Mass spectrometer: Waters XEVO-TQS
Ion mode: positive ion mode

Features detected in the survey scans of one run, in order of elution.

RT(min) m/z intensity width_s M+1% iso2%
11.33 280.290 2.1e6 9 - -
11.33 564.409 2.0e6 15 - -
11.35 117.205 3.8e6 50 - -
11.35 473.138 3.6e6 12 - -
11.35 489.715 3.4e6 19 - -
11.35 96.596 3.2e6 19 - -
11.35 116.949 3.1e6 114 - -
11.35 56.273 2.8e6 28 - -
11.35 539.959 2.8e6 22 - -
11.35 116.757 2.8e6 53 - -
11.35 472.946 2.7e6 13 - -
11.35 280.226 2.4e6 16 - -
11.35 540.471 2.3e6 4 - -
11.35 280.162 2.3e6 10 - -
11.35 165.849 2.1e6 8 - -
11.35 83.091 2.1e6 6 - -
11.35 94.804 2.0e6 8 - -
11.36 490.099 5.2e6 18 - -
11.36 490.419 3.6e6 22 - -
11.36 490.483 3.3e6 15 - -
11.36 279.970 2.9e6 12 - -
11.36 146.776 2.8e6 11 - -
11.36 123.158 1.9e6 11 - -
11.38 489.971 5.0e6 17 - -
11.38 490.291 4.2e6 13 - -
11.38 96.788 3.6e6 86 - -
11.38 97.300 2.8e6 51 - -
11.38 473.010 2.7e6 17 - -
11.38 472.818 2.6e6 13 - -
11.38 178.842 2.4e6 9 - -
11.38 168.153 2.2e6 15 - -
11.38 89.171 2.1e6 6 - -
11.38 55.568 2.0e6 6 - -
11.40 490.035 5.7e6 16 - -
11.40 490.163 5.5e6 10 - -
11.40 490.227 4.2e6 19 - -
11.40 563.513 2.9e6 17 - -
11.40 177.114 2.8e6 15 - -
11.40 132.695 2.7e6 38 - -
11.40 83.283 2.7e6 13 - -
11.40 82.707 2.6e6 28 - -
11.40 490.611 2.4e6 13 - -
11.40 151.640 2.2e6 13 - -
11.41 56.016 3.8e6 202 - -
11.41 489.779 3.6e6 21 - -
11.41 146.904 2.8e6 32 - -
11.41 132.759 2.5e6 64 - -
11.41 279.522 2.3e6 15 - -
11.41 473.202 2.3e6 12 - -
11.41 123.094 2.0e6 10 - -
11.41 58.321 2.0e6 10 - -
11.43 97.108 4.9e6 155 - -
11.43 96.084 3.1e6 25 - -
11.43 176.858 2.5e6 12 - -
11.43 88.915 2.4e6 15 - -
11.43 324.518 2.2e6 14 - -
11.43 84.115 1.9e6 11 - -
11.45 489.907 4.6e6 13 - -
11.45 82.643 3.7e6 6 - -
11.45 490.355 3.5e6 19 - -
11.45 563.705 2.9e6 10 - -
11.45 146.648 2.6e6 19 - -
11.46 136.599 3.8e6 32 - -
11.46 59.793 2.6e6 11 - -
11.46 182.491 2.5e6 18 - -
11.46 83.667 1.9e6 7 - -
11.48 136.983 4.6e6 29 - -
11.48 136.727 4.2e6 30 - -
11.48 119.318 3.5e6 28 - -
11.48 133.271 2.2e6 7 - -
11.50 267.873 5.2e6 28 - -
11.50 116.885 3.5e6 54 - -
11.50 164.889 2.5e6 27 - -
11.50 59.665 2.4e6 32 - -
11.50 164.825 2.3e6 18 - -
11.50 82.579 2.2e6 8 - -
11.50 103.060 2.1e6 8 - -
11.51 578.298 2.4e6 20 - -
11.51 279.906 2.0e6 24 - -
11.53 136.855 4.7e6 25 - -
11.53 268.321 3.3e6 26 - -
11.53 137.239 3.0e6 32 - -
11.53 83.091 2.9e6 12 - -
11.53 146.840 2.8e6 15 - -
11.53 176.602 2.7e6 9 - -
11.53 427.566 2.3e6 24 - -
11.53 83.859 2.3e6 10 - -
11.55 268.129 4.6e6 25 - -
11.55 267.489 2.9e6 26 - -
11.55 578.106 2.7e6 52 - -
11.55 147.096 2.5e6 11 - -
11.55 473.330 2.3e6 12 - -
11.55 279.778 2.3e6 9 - -
11.55 82.963 2.2e6 5 - -
11.55 89.043 2.0e6 7 - -
11.55 151.704 2.0e6 10 - -
11.55 68.177 1.9e6 5 - -
11.56 180.826 8.6e6 24 - -
11.56 268.193 5.8e6 24 - -
11.56 240.095 4.5e6 26 - -
